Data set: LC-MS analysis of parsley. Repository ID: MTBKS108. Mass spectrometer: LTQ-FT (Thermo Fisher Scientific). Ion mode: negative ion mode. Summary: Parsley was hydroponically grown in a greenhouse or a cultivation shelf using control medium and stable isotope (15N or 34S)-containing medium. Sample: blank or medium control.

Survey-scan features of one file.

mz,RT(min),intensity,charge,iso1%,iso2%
341.2512,80.10,6.9e2,-,-,-
690.9074,80.14,2.5e3,-,-,-
425.1823,80.14,1.0e3,-,-,-
252.0748,80.14,8.6e2,-,-,-
1105.4368,80.19,2.1e3,-,-,-
311.2225,80.19,8.3e2,-,-,-
517.4708,80.19,7.7e2,-,-,-
390.2762,80.19,6.9e2,-,-,-
552.7255,80.23,2.2e3,-,-,-
622.9579,80.23,1.2e3,-,-,-
538.0957,80.23,9.7e2,-,-,-
394.9757,80.23,8.7e2,-,-,-
502.4785,80.28,1.6e3,-,-,-
518.0917,80.28,1.5e3,-,-,-
1106.0489,80.28,1.2e3,-,-,-
345.4555,80.28,1.0e3,-,-,-
325.1373,80.28,9.8e2,-,-,-
368.4866,80.28,9.4e2,-,-,-
425.1761,80.28,9.1e2,-,-,-
394.8070,80.28,8.3e2,-,-,-
271.2275,80.33,9.0e2,-,-,-
963.5444,80.33,8.7e2,-,-,-
551.1434,80.33,7.0e2,-,-,-
368.4960,80.37,1.1e3,-,-,-
420.2422,80.37,1.1e3,-,-,-
325.1441,80.37,9.8e2,-,-,-
520.0912,80.37,9.6e2,-,-,-
520.9696,80.37,9.2e2,-,-,-
359.2622,80.42,1.1e3,-,-,-
454.2743,80.47,1.2e3,-,-,-
470.2425,80.47,1.1e3,-,-,-
325.1498,80.47,7.3e2,-,-,-
855.4907,80.47,6.9e2,-,-,-
1105.4509,80.52,2.1e3,-,-,-
368.4922,80.52,1.2e3,-,-,-
394.8135,80.52,1.2e3,-,-,-
460.6144,80.52,8.1e2,-,-,-
485.2827,80.52,7.2e2,-,-,-
393.2229,80.56,8.1e2,-,-,-
1106.0863,80.56,7.9e2,-,-,-
325.1321,80.56,7.9e2,-,-,-
516.7274,80.56,7.3e2,-,-,-
409.2441,80.61,7.9e2,-,-,-
957.1318,80.61,7.6e2,-,-,-
552.7436,80.70,2.4e3,-,-,-
425.1872,80.70,1.1e3,-,-,-
450.7900,80.70,9.5e2,-,-,-
552.7642,80.75,1.5e3,-,-,-
614.1694,80.80,2.5e3,-,-,-
1105.4798,80.80,1.5e3,-,-,-
450.2257,80.80,7.8e2,-,-,-
425.1976,80.80,7.4e2,-,-,-
478.9747,80.80,7.3e2,-,-,-
299.2591,80.80,7.0e2,-,-,-
496.9850,80.84,2.1e3,-,-,-
339.2358,80.84,9.9e2,-,-,-
453.2525,80.84,8.3e2,-,-,-
963.5450,80.84,8.3e2,-,-,-
313.2380,80.84,7.7e2,-,-,-
805.5088,80.84,7.1e2,-,-,-
375.2934,80.89,1.1e3,-,-,-
345.2282,80.89,8.9e2,-,-,-
517.4723,80.89,7.4e2,-,-,-
640.9682,80.94,1.3e3,-,-,-
789.6227,80.98,2.1e3,-,-,-
502.4913,80.98,1.5e3,-,-,-
552.7407,81.03,2.5e3,-,-,-
453.2523,81.03,1.4e3,-,-,-
229.1810,81.03,1.0e3,-,-,-
404.2553,81.12,1.4e3,-,-,-
454.2740,81.12,1.0e3,-,-,-
424.2731,81.12,8.6e2,-,-,-
519.9653,81.17,9.5e2,-,-,-
559.9805,81.17,8.2e2,-,-,-
517.9692,81.17,8.1e2,-,-,-
552.7230,81.22,1.7e3,-,-,-
542.9903,81.22,1.5e3,-,-,-
325.1359,81.22,1.1e3,-,-,-
1106.0495,81.22,9.6e2,-,-,-
425.1790,81.22,9.4e2,-,-,-
794.4755,81.22,8.3e2,-,-,-
389.2360,81.26,1.1e3,-,-,-
1118.8824,81.26,9.6e2,-,-,-
379.2443,81.26,8.8e2,-,-,-
470.2614,81.26,7.1e2,-,-,-
1105.4416,81.31,1.8e3,-,-,-
789.6096,81.31,1.8e3,-,-,-
330.9796,81.31,1.1e3,-,-,-
921.2079,81.31,1.1e3,-,-,-
520.0885,81.31,9.4e2,-,-,-
329.2331,81.36,7.7e2,-,-,-
443.2236,81.40,1.3e3,-,-,-
449.3819,81.40,8.3e2,-,-,-
460.6142,81.40,7.4e2,-,-,-
243.1966,81.40,7.4e2,-,-,-
1381.8110,81.45,2.1e3,-,-,-
229.1807,81.45,1.0e3,-,-,-
452.2320,81.45,8.3e2,-,-,-
494.9696,81.45,7.0e2,-,-,-
397.2543,81.50,1.1e3,-,-,-
394.8161,81.50,8.5e2,-,-,-
614.1655,81.54,2.4e3,-,-,-
392.2917,81.54,8.1e2,-,-,-
420.2419,81.54,7.0e2,-,-,-
833.5183,81.59,9.7e2,-,-,-
445.2206,81.59,6.9e2,-,-,-
368.4887,81.64,1.2e3,-,-,-
315.2536,81.64,7.8e2,-,-,-
341.2513,81.64,7.6e2,-,-,-
501.0153,81.64,7.3e2,-,-,-
552.7190,81.68,1.9e3,-,-,-
454.2738,81.68,9.1e2,-,-,-
564.2791,81.68,8.3e2,-,-,-
480.9227,81.68,7.0e2,-,-,-
745.4939,81.73,9.3e2,-,-,-
450.2255,81.73,7.9e2,-,-,-
518.9647,81.73,7.5e2,-,-,-
493.1298,81.73,7.5e2,-,-,-
517.9692,81.73,6.8e2,-,-,-
552.1379,81.77,2.3e3,-,-,-
480.1735,81.81,1.3e3,-,-,-
325.1482,81.81,8.8e2,-,-,-
481.4587,81.81,7.1e2,-,-,-
424.9659,81.81,7.0e2,-,-,-
789.6460,81.86,1.8e3,-,-,-
519.5900,81.86,1.4e3,-,-,-
921.2511,81.86,1.2e3,-,-,-
392.2917,81.86,1.1e3,-,-,-
516.7292,81.86,9.2e2,-,-,-
527.0757,81.86,8.1e2,-,-,-
263.2199,81.86,7.9e2,-,-,-
560.1697,81.86,7.2e2,-,-,-
960.9708,81.90,1.0e3,-,-,-
957.1376,81.90,9.0e2,-,-,-
451.0728,81.90,8.0e2,-,-,-
516.8530,81.90,8.0e2,-,-,-
552.7622,81.95,2.4e3,-,-,-
518.0931,81.95,1.6e3,-,-,-
456.2629,81.95,1.1e3,-,-,-
380.9701,81.95,1.1e3,-,-,-
271.2278,81.95,8.1e2,-,-,-
425.2129,81.95,7.8e2,-,-,-
408.2868,82.00,1.3e3,-,-,-
371.2257,82.00,1.1e3,-,-,-
564.2810,82.00,1.0e3,-,-,-
520.0898,82.00,1.0e3,-,-,-
368.4919,82.04,1.3e3,-,-,-
276.3667,82.04,7.4e2,-,-,-
1106.1359,82.09,1.2e3,-,-,-
329.2332,82.09,1.2e3,-,-,-
229.1803,82.13,1.1e3,-,-,-
448.5416,82.13,1.0e3,-,-,-
502.4870,82.18,1.6e3,-,-,-
345.4615,82.18,1.3e3,-,-,-
359.2622,82.18,1.3e3,-,-,-
325.1427,82.18,1.1e3,-,-,-
358.2498,82.18,9.4e2,-,-,-
921.2200,82.23,1.2e3,-,-,-
530.9662,82.23,8.5e2,-,-,-
502.5023,82.27,1.3e3,-,-,-
325.1529,82.27,7.2e2,-,-,-
789.6290,82.32,1.9e3,-,-,-
439.2732,82.32,1.2e3,-,-,-
502.4957,82.32,1.2e3,-,-,-
787.4477,82.32,1.1e3,-,-,-
828.5743,82.32,7.3e2,-,-,-
552.7411,82.36,2.3e3,-,-,-
413.2305,82.36,1.1e3,-,-,-
394.8125,82.36,8.2e2,-,-,-
408.2869,82.41,1.0e3,-,-,-
343.2664,82.41,7.3e2,-,-,-
789.6183,82.46,1.7e3,-,-,-
1118.8828,82.46,1.1e3,-,-,-
640.9678,82.46,8.4e2,-,-,-
345.4648,82.46,8.3e2,-,-,-
826.5491,82.50,7.5e2,-,-,-
404.2554,82.55,1.4e3,-,-,-
285.2071,82.55,1.2e3,-,-,-
229.1810,82.60,1.3e3,-,-,-
389.2363,82.60,1.2e3,-,-,-
243.1966,82.60,8.0e2,-,-,-
789.6444,82.69,1.9e3,-,-,-
375.2569,82.69,1.4e3,-,-,-
345.4758,82.69,1.3e3,-,-,-
622.9570,82.69,1.0e3,-,-,-
460.6322,82.69,8.9e2,-,-,-
394.8319,82.69,8.4e2,-,-,-
395.2387,82.69,8.2e2,-,-,-
614.1627,82.78,2.4e3,-,-,-
325.1549,82.83,9.6e2,-,-,-
263.2206,82.83,7.5e2,-,-,-
449.3821,82.83,7.4e2,-,-,-
229.1808,82.88,1.8e3,-,-,-
670.9591,82.88,9.1e2,-,-,-
502.5078,82.92,1.5e3,-,-,-
521.2194,82.92,7.6e2,-,-,-
805.5097,82.92,7.1e2,-,-,-
1105.4901,82.97,1.8e3,-,-,-
331.2489,82.97,1.6e3,-,-,-
375.2935,82.97,1.1e3,-,-,-
368.4980,82.97,9.0e2,-,-,-
963.5443,82.97,8.5e2,-,-,-
821.1262,82.97,7.6e2,-,-,-
517.9690,82.97,6.8e2,-,-,-
325.1470,83.01,1.0e3,-,-,-
451.0725,83.01,8.7e2,-,-,-
240.3278,83.01,7.1e2,-,-,-
311.2223,83.01,6.9e2,-,-,-
285.0284,83.01,6.9e2,-,-,-
331.2307,83.06,1.8e3,-,-,-
394.8274,83.06,8.8e2,-,-,-
502.5102,83.11,1.6e3,-,-,-
425.2135,83.11,1.0e3,-,-,-
358.2497,83.11,7.9e2,-,-,-
392.9764,83.15,1.8e3,-,-,-
524.9799,83.15,8.2e2,-,-,-
445.2206,83.15,7.4e2,-,-,-
436.2452,83.15,7.0e2,-,-,-
481.8886,83.15,6.9e2,-,-,-
229.1810,83.20,2.0e3,-,-,-
417.2313,83.20,1.4e3,-,-,-
393.2232,83.20,1.3e3,-,-,-
552.7458,83.29,2.2e3,-,-,-
345.4664,83.29,1.3e3,-,-,-
394.8189,83.29,8.6e2,-,-,-
744.9525,83.29,7.3e2,-,-,-
251.0713,83.34,2.5e3,-,-,-
921.2314,83.34,1.2e3,-,-,-
794.9514,83.34,1.0e3,-,-,-
520.0901,83.34,9.6e2,-,-,-
527.0767,83.34,8.5e2,-,-,-
391.2337,83.34,7.1e2,-,-,-
315.2540,83.39,1.8e3,-,-,-
564.2798,83.39,8.4e2,-,-,-
368.5043,83.43,1.3e3,-,-,-
454.2740,83.43,1.1e3,-,-,-
425.1974,83.43,9.7e2,-,-,-
243.1966,83.43,8.5e2,-,-,-
394.8286,83.43,8.1e2,-,-,-
787.4458,83.43,7.7e2,-,-,-
251.2548,83.43,7.3e2,-,-,-
313.2383,83.48,1.3e3,-,-,-
429.1338,83.48,8.1e2,-,-,-
311.2223,83.48,7.7e2,-,-,-
425.2131,83.53,1.1e3,-,-,-
456.2630,83.57,1.2e3,-,-,-
420.2420,83.57,1.1e3,-,-,-
341.2515,83.57,8.0e2,-,-,-
517.9686,83.62,8.3e2,-,-,-
502.4823,83.62,7.0e2,-,-,-
501.0163,83.62,6.9e2,-,-,-
394.8192,83.67,8.1e2,-,-,-
449.3822,83.67,8.0e2,-,-,-
422.2658,83.71,1.9e3,-,-,-
520.2167,83.76,1.4e3,-,-,-
329.2330,83.76,1.1e3,-,-,-
359.2621,83.81,1.2e3,-,-,-
313.2382,83.81,1.1e3,-,-,-
520.0912,83.81,9.9e2,-,-,-
271.2275,83.81,8.6e2,-,-,-
390.2756,83.81,8.0e2,-,-,-
379.2441,83.81,6.9e2,-,-,-
381.2594,83.90,1.1e3,-,-,-
368.9765,83.90,9.8e2,-,-,-
546.9823,83.90,9.2e2,-,-,-
412.9662,83.90,7.1e2,-,-,-
407.2653,83.95,1.6e3,-,-,-
368.5076,83.95,1.4e3,-,-,-
425.1994,83.95,1.1e3,-,-,-
325.1546,83.95,1.0e3,-,-,-
470.2610,83.95,8.1e2,-,-,-
454.2739,83.99,1.0e3,-,-,-
394.8299,83.99,9.8e2,-,-,-
460.6337,83.99,7.3e2,-,-,-
263.2206,83.99,6.8e2,-,-,-
453.2524,84.04,1.2e3,-,-,-
358.2495,84.04,8.9e2,-,-,-
531.2488,84.04,8.4e2,-,-,-
1381.8560,84.09,2.1e3,-,-,-
425.2036,84.09,9.0e2,-,-,-
345.4777,84.13,1.4e3,-,-,-
747.8699,84.13,7.6e2,-,-,-
243.1966,84.18,9.7e2,-,-,-
517.4710,84.18,7.4e2,-,-,-
251.0713,84.23,2.0e3,-,-,-
413.2308,84.23,1.3e3,-,-,-
395.2389,84.23,1.1e3,-,-,-
425.1932,84.23,9.6e2,-,-,-
271.2277,84.23,9.1e2,-,-,-
750.9946,84.23,7.7e2,-,-,-
263.2170,84.23,6.8e2,-,-,-
444.9726,84.27,2.4e3,-,-,-
375.2569,84.27,1.3e3,-,-,-
243.1963,84.27,1.1e3,-,-,-
406.2710,84.27,7.9e2,-,-,-
844.0962,84.27,7.2e2,-,-,-
450.2262,84.27,7.2e2,-,-,-
483.1837,84.27,6.8e2,-,-,-
745.4927,84.37,1.4e3,-,-,-
243.1601,84.37,1.2e3,-,-,-
347.2439,84.37,1.1e3,-,-,-
789.5989,84.41,1.6e3,-,-,-
407.2653,84.41,1.5e3,1,39,-
443.2419,84.41,1.4e3,-,-,-
454.2742,84.41,1.3e3,-,-,-
329.2332,84.41,1.2e3,-,-,-
375.2935,84.41,1.1e3,-,-,-
538.0958,84.41,9.5e2,-,-,-
425.1739,84.41,7.7e2,-,-,-
472.9671,84.41,7.4e2,-,-,-
467.2320,84.46,1.1e3,-,-,-
536.0984,84.51,1.4e3,-,-,-
417.2313,84.51,8.0e2,-,-,-
560.1693,84.51,7.2e2,-,-,-
844.4594,84.51,7.0e2,-,-,-
552.7480,84.55,2.3e3,-,-,-
1105.4708,84.55,2.0e3,-,-,-
786.4442,84.55,1.8e3,-,-,-
394.8253,84.55,9.5e2,-,-,-
690.9211,84.60,2.5e3,-,-,-
552.7392,84.60,2.3e3,-,-,-
1381.8276,84.60,2.2e3,-,-,-
785.4514,84.60,1.6e3,-,-,-
345.4661,84.60,9.3e2,-,-,-
855.4910,84.60,8.8e2,-,-,-
620.1806,84.65,9.8e2,-,-,-
339.2356,84.69,1.6e3,-,-,-
830.4153,84.69,8.3e2,-,-,-
517.4709,84.69,8.2e2,-,-,-
592.9874,84.69,7.6e2,-,-,-
794.4764,84.69,7.3e2,-,-,-
251.0713,84.74,1.9e3,-,-,-
1381.7918,84.79,2.0e3,-,-,-
527.0745,84.79,7.4e2,-,-,-
520.2169,84.83,1.4e3,-,-,-
394.8183,84.88,9.9e2,-,-,-
449.3817,84.88,8.5e2,-,-,-
844.0942,84.88,8.0e2,-,-,-
380.9765,84.93,1.8e3,-,-,-
921.2054,84.93,1.3e3,-,-,-
480.8144,84.93,1.1e3,-,-,-
452.2320,84.93,8.5e2,-,-,-
828.5754,84.93,8.3e2,-,-,-
389.2364,84.97,1.5e3,-,-,-
454.2737,84.97,1.2e3,-,-,-
690.9646,84.97,1.0e3,-,-,-
516.7286,84.97,8.3e2,-,-,-
412.2369,84.97,7.8e2,-,-,-
502.4797,85.02,1.4e3,-,-,-
343.2670,85.02,8.5e2,-,-,-
315.2538,85.02,8.4e2,-,-,-
672.9545,85.02,8.3e2,-,-,-
225.0619,85.02,7.2e2,-,-,-
517.9683,85.02,7.1e2,-,-,-
277.1441,85.07,2.0e3,-,-,-
789.5956,85.07,2.0e3,-,-,-
921.1911,85.07,1.2e3,-,-,-
345.4555,85.07,1.0e3,-,-,-
552.7151,85.07,7.4e2,-,-,-
522.9641,85.11,7.8e2,-,-,-
688.5812,85.11,7.6e2,-,-,-
438.2527,85.16,1.8e3,-,-,-
243.1965,85.16,1.1e3,-,-,-
390.2758,85.16,9.7e2,-,-,-
425.1759,85.16,8.9e2,-,-,-
325.1350,85.16,8.2e2,-,-,-
422.7983,85.16,6.8e2,-,-,-
456.2633,85.20,1.1e3,-,-,-
368.5002,85.20,8.9e2,-,-,-
552.7317,85.25,2.4e3,-,-,-
502.4854,85.25,1.4e3,-,-,-
375.2570,85.25,1.3e3,-,-,-
789.6117,85.30,1.9e3,-,-,-
921.2185,85.30,1.2e3,-,-,-
451.0726,85.30,1.1e3,-,-,-
448.5413,85.30,1.0e3,-,-,-
517.5959,85.30,9.8e2,-,-,-
325.1385,85.30,9.7e2,-,-,-
379.2441,85.30,9.1e2,-,-,-
341.2515,85.30,8.7e2,-,-,-
490.1294,85.34,2.5e3,-,-,-
804.5056,85.34,2.2e3,1,37,-
960.9697,85.34,1.1e3,-,-,-
538.0958,85.34,1.0e3,-,-,-
520.0907,85.34,9.5e2,-,-,-
519.9657,85.34,7.9e2,-,-,-
425.1829,85.34,7.9e2,-,-,-
518.0928,85.39,1.6e3,-,-,-
564.7237,85.39,1.1e3,-,-,-
449.9440,85.39,9.8e2,-,-,-
957.1336,85.39,9.2e2,-,-,-
830.4174,85.39,7.9e2,-,-,-
750.9947,85.39,7.7e2,-,-,-
855.4925,85.39,7.3e2,-,-,-
325.1504,85.43,9.7e2,-,-,-
448.2618,85.43,9.7e2,-,-,-
1165.9894,85.43,9.3e2,-,-,-
422.2659,85.48,2.3e3,-,-,-
1105.4852,85.48,1.8e3,-,-,-
368.5027,85.48,1.1e3,-,-,-
